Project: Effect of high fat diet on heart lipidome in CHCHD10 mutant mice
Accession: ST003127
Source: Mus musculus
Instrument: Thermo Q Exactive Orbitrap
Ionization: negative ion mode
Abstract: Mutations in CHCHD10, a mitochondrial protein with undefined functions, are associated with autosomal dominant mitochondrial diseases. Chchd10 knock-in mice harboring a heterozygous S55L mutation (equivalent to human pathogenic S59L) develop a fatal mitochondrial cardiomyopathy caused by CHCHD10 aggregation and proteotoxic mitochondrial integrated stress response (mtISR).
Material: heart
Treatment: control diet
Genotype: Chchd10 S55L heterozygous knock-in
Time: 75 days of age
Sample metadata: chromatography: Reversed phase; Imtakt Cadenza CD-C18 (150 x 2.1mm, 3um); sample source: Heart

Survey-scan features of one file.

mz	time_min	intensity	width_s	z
685.612	22.46	3.6e5	6	1
729.637	22.46	1.7e5	8	1
658.595	22.46	9.7e4	6	-
1014.783	22.46	5.4e4	13	1
702.618	22.46	5.4e4	7	1
1433.953	22.48	1.2e5	11	1
748.608	22.50	2.8e5	7	1
712.649	22.50	2.7e5	8	1
634.612	22.50	2.6e5	7	1
946.791	22.50	2.2e5	7	1
1369.918	22.50	2.1e5	8	1
960.807	22.50	1.9e5	7	1
1520.963	22.50	1.8e5	13	-
974.822	22.50	1.2e5	7	1
1545.975	22.50	1.2e5	6	1
794.597	22.50	9.6e4	6	1
774.629	22.50	9.1e4	6	1
708.643	22.50	8.1e4	14	-
1101.795	22.50	7.2e4	8	1
1544.966	22.50	6.6e4	6	-
933.779	22.50	5.8e4	6	-
821.699	22.50	5.6e4	5	-
1578.919	22.50	5.1e4	8	1
379.269	22.52	4.8e5	323	-
1493.945	22.52	4.0e5	6	1
1417.916	22.52	1.3e5	5	1
759.760	22.52	1.1e5	16	1
1511.923	22.52	7.1e4	6	-
1529.909	22.52	6.5e4	6	-
1556.935	22.52	6.4e4	5	1
1056.801	22.52	5.3e4	5	1
297.243	22.52	5.0e4	21	-
1127.811	22.54	1.1e5	8	1
875.845	22.54	4.3e4	8	-
664.625	22.55	2.7e5	7	-
1532.940	22.55	1.2e5	16	1
1537.928	22.55	6.9e4	18	1
582.529	22.55	4.5e4	40	-
1466.973	22.57	1.8e5	233	-
779.599	22.57	1.4e5	8	1
1475.422	22.57	9.9e4	8	-
710.974	22.57	5.5e4	7	-
1560.932	22.57	4.8e4	10	-
630.943	22.57	4.6e4	5	-
277.144	22.57	4.4e4	7	-
665.621	22.59	3.1e5	9	-
1485.910	22.59	1.3e5	13	1
1449.420	22.59	1.1e5	12	1
1546.878	22.59	9.0e4	13	1
735.981	22.59	5.3e4	6	-
289.056	22.59	5.1e4	43	-
1265.983	22.61	4.9e5	531	-
362.245	22.61	3.2e5	9	-
361.994	22.61	2.9e5	9	2
1447.720	22.61	2.7e5	9	2
1448.260	22.61	1.3e5	9	-
1451.118	22.61	9.7e4	8	-
1450.785	22.61	9.6e4	6	-
362.119	22.61	8.8e4	9	-
361.873	22.61	5.8e4	7	2
859.848	22.61	4.6e4	13	-
1105.190	22.63	2.2e5	7	2
918.716	22.65	5.7e4	6	-
736.487	22.67	1.6e5	8	2
233.155	22.67	9.5e4	271	-
1520.959	22.67	8.1e4	9	-
481.300	22.67	4.3e4	8	-
831.458	22.69	4.7e5	12	1
720.652	22.69	1.1e5	11	1
1048.800	22.69	6.9e4	8	-
849.469	22.69	5.9e4	21	-
1523.993	22.71	4.5e5	9	1
683.639	22.71	1.6e5	7	1
804.577	22.71	1.4e5	4	-
726.662	22.71	6.3e4	11	1
756.672	22.71	6.0e4	5	-
1511.933	22.71	5.3e4	7	-
368.498	22.71	4.5e4	8	2
481.162	22.71	4.4e4	9	-
648.627	22.73	2.5e5	8	1
689.005	22.73	1.3e5	88	-
1409.956	22.73	1.0e5	11	-
1566.966	22.73	1.0e5	230	-
776.434	22.73	6.0e4	5	-
1039.795	22.75	3.6e5	9	1
1461.982	22.75	1.6e5	11	1
1013.778	22.75	1.4e5	8	1
762.623	22.75	1.4e5	6	-
960.805	22.75	9.7e4	6	1
831.818	22.75	8.2e4	9	1
974.821	22.75	7.8e4	7	1
988.838	22.75	6.1e4	6	-
678.641	22.77	4.3e5	9	1
1371.931	22.77	2.0e5	9	1
652.625	22.77	1.8e5	9	1
481.332	22.81	1.0e5	29	-
1129.827	22.81	4.9e4	7	-
822.568	22.81	4.8e4	9	-
766.692	22.81	4.8e4	5	-
479.161	22.81	4.7e4	18	-
